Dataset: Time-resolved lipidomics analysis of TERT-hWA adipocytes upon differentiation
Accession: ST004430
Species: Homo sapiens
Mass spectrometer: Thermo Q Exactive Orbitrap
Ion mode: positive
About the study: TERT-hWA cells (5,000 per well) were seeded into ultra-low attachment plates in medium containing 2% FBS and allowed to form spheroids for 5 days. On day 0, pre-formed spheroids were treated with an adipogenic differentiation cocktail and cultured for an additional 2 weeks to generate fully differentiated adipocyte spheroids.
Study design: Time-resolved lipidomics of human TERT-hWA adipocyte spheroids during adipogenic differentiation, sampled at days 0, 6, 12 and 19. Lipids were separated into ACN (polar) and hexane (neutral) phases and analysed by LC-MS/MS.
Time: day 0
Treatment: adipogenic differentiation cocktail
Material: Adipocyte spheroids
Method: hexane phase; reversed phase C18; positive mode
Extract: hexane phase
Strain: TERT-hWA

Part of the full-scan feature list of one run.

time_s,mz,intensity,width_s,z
1259,604.790,4.9e4,48,-
1262,888.803,9.2e4,38,1
1265,465.378,8.2e4,232,-
1265,927.821,7.7e4,35,-
1265,400.298,5.7e4,22,-
1265,381.341,4.9e4,45,-
1265,310.201,4.7e4,29,-
1267,862.786,1.8e5,32,1
1267,867.743,1.0e5,21,1
1267,442.302,7.4e4,104,-
1267,402.358,6.2e4,689,-
1267,305.252,6.0e4,32,-
1267,407.280,5.1e4,13,-
1267,285.169,4.8e4,29,-
1267,385.154,4.8e4,19,-
1267,295.943,4.6e4,24,-
1270,427.847,7.2e4,48,-
1270,421.889,5.4e4,30,-
1270,625.850,4.9e4,38,-
1273,635.880,5.4e4,46,-
1273,626.213,5.4e4,64,-
1273,686.440,5.3e4,59,-
1273,344.035,5.3e4,16,-
1273,335.175,5.2e4,32,-
1275,285.243,5.1e4,51,-
1275,538.164,5.0e4,88,-
1275,272.223,4.9e4,19,-
1275,348.202,4.7e4,22,-
1278,562.521,6.1e4,80,-
1278,364.234,6.1e4,107,-
1278,274.189,5.4e4,51,-
1281,841.727,7.5e4,19,-
1281,316.175,5.7e4,48,-
1281,305.245,5.6e4,29,-
1283,429.320,5.4e4,43,-
1283,326.254,4.8e4,74,-
1286,952.834,1.6e5,16,1
1286,399.309,8.5e4,469,-
1286,957.791,6.3e4,13,-
1286,283.190,6.1e4,309,-
1286,702.537,6.1e4,32,-
1286,265.105,5.2e4,48,-
1289,556.944,5.1e4,29,-
1289,349.237,5.1e4,27,-
1291,810.755,1.9e5,45,1
1291,666.620,1.8e5,16,1
1291,815.712,8.1e4,32,-
1291,277.178,5.5e4,242,-
1291,309.284,5.3e4,75,-
1291,252.051,5.1e4,32,-
1291,751.563,5.0e4,80,-
1291,341.094,5.0e4,11,-
1294,926.818,2.0e5,19,1
1294,931.774,1.2e5,19,1
1294,257.136,7.7e4,552,-
1294,383.169,5.5e4,104,-
1297,315.179,7.8e4,469,-
1297,399.179,5.5e4,82,-
1297,538.147,4.7e4,27,-
1297,400.903,4.5e4,29,-
1299,646.460,6.8e4,27,-
1299,394.301,6.0e4,83,-
1299,258.170,5.7e4,35,-
1302,481.285,6.2e4,101,-
1302,285.169,5.1e4,53,-
1302,283.176,4.9e4,35,-
1305,317.136,5.9e4,107,-
1305,293.210,5.6e4,99,-
1305,635.881,4.9e4,21,-
1310,625.850,4.9e4,16,-
1313,871.716,1.6e5,16,1
1313,279.180,5.3e4,93,-
1313,845.799,5.1e4,88,-
1315,606.788,5.4e4,37,-
1318,928.833,1.4e5,45,1
1318,283.116,8.6e4,96,-
1318,916.834,5.7e4,19,-
1321,400.298,5.4e4,40,-
1321,384.348,5.4e4,32,-
1321,305.246,5.2e4,29,-
1321,353.194,4.7e4,11,-
1323,337.162,5.8e4,82,-
1323,306.944,5.7e4,48,-
1323,279.121,5.5e4,77,-
1323,563.822,4.6e4,16,-
1326,829.729,2.0e5,16,1
1328,895.773,9.5e4,16,-
1328,328.249,4.6e4,19,-
1328,686.440,4.4e4,24,-
1331,343.173,7.2e4,378,-
1331,269.075,6.8e4,93,-
1331,255.121,6.6e4,101,-
1331,462.147,6.5e4,101,-
1331,293.136,6.2e4,104,-
1331,338.232,5.3e4,64,-
1331,300.181,5.1e4,61,-
1331,276.217,4.3e4,24,-
1334,513.372,7.0e4,88,-
1334,258.170,5.4e4,21,-
1334,399.250,5.1e4,29,-
1334,594.603,5.0e4,32,-
1336,353.157,5.7e4,96,-
1336,295.190,5.2e4,37,-
1336,311.295,4.9e4,19,-
1336,375.214,4.7e4,45,-
1339,352.248,9.5e4,224,-
1339,520.438,5.9e4,42,-
1339,311.221,5.1e4,32,-
1342,864.803,2.0e5,19,1
1342,869.758,9.7e4,11,-
1342,271.033,9.0e4,88,-
1342,295.943,5.4e4,85,-
1342,352.234,5.1e4,16,-
1342,380.228,5.0e4,32,-
1342,308.941,4.8e4,19,-
1344,931.853,8.9e4,35,-
1344,295.116,8.8e4,101,-
1347,385.184,8.8e4,475,-
1347,674.775,4.8e4,67,-
1347,460.306,4.4e4,29,-
1350,480.158,6.5e4,61,-
1350,273.139,5.3e4,38,-
1350,271.227,4.7e4,32,-
1352,558.858,1.5e5,1179,-
1352,448.351,1.0e5,659,-
1352,787.842,7.2e4,115,-
1352,820.779,7.0e4,171,-
1352,391.311,6.3e4,35,-
1352,322.223,4.7e4,24,-
1355,314.269,2.0e5,774,-
1355,658.652,1.9e5,19,-
1355,838.787,1.7e5,22,1
1355,573.851,1.4e5,384,-
1355,616.816,1.3e5,948,-
1355,429.409,1.1e5,11,-
1355,264.929,8.6e4,945,-
1355,563.371,8.5e4,715,-
1355,252.051,7.4e4,606,-
1355,389.269,7.0e4,24,-
1355,556.944,6.2e4,107,-
1355,604.791,6.1e4,197,-
1355,267.232,5.2e4,19,-
1355,364.176,4.8e4,21,-
1355,267.269,4.7e4,24,-
1358,614.820,1.9e5,948,-
1358,287.274,1.8e5,19,-
1358,319.225,1.7e5,712,-
1358,386.152,1.7e5,1209,-
1358,480.841,1.6e5,1291,-
1358,259.242,1.6e5,19,-
1358,273.258,1.6e5,14,-
1358,679.627,1.5e5,22,-
1358,268.212,1.3e5,832,-
1358,1025.990,1.3e5,14,-
1358,313.289,1.2e5,16,-
1358,285.258,1.2e5,14,-
1358,651.868,1.1e5,878,-
1358,499.905,9.5e4,792,-
1358,306.243,8.1e4,971,-
1358,470.813,7.4e4,675,-
1358,421.889,7.4e4,123,-
1358,364.257,6.3e4,30,-
1358,420.260,6.2e4,213,-
1358,338.342,6.0e4,27,-
1358,297.279,5.8e4,32,-
1358,476.419,5.6e4,35,-
1358,300.254,5.5e4,14,-
1358,311.295,5.2e4,27,-
1360,300.290,1.7e5,1424,-
1360,369.314,1.6e5,11,-
1360,344.105,1.2e5,1195,-
1360,301.289,1.0e5,14,-
1360,362.227,8.6e4,80,-
1360,261.131,8.5e4,483,-
1360,762.821,7.8e4,897,-
1360,332.916,6.9e4,101,-
1360,309.284,6.7e4,35,-
1360,635.880,5.8e4,35,-
1360,384.348,5.8e4,155,-
1360,538.165,5.7e4,19,-
1360,631.809,4.5e4,27,-
1363,412.854,1.9e5,1641,-
1363,548.829,1.4e5,964,-
1363,333.300,1.2e5,928,-
1363,488.956,9.1e4,573,-
1363,606.788,6.7e4,54,-
1363,349.237,6.4e4,24,-
1363,327.382,5.4e4,27,-
1363,341.267,5.0e4,35,-
1363,258.170,5.0e4,16,-
1366,583.880,1.5e5,830,-
1366,567.893,8.8e4,760,-
1366,392.229,5.8e4,136,-
1366,761.222,5.6e4,109,-
1369,505.864,1.7e5,835,-
1369,305.245,8.0e4,64,-
1369,321.206,7.0e4,150,-
1369,355.282,7.0e4,93,-
1369,374.327,6.0e4,48,-
1369,628.194,5.9e4,35,-
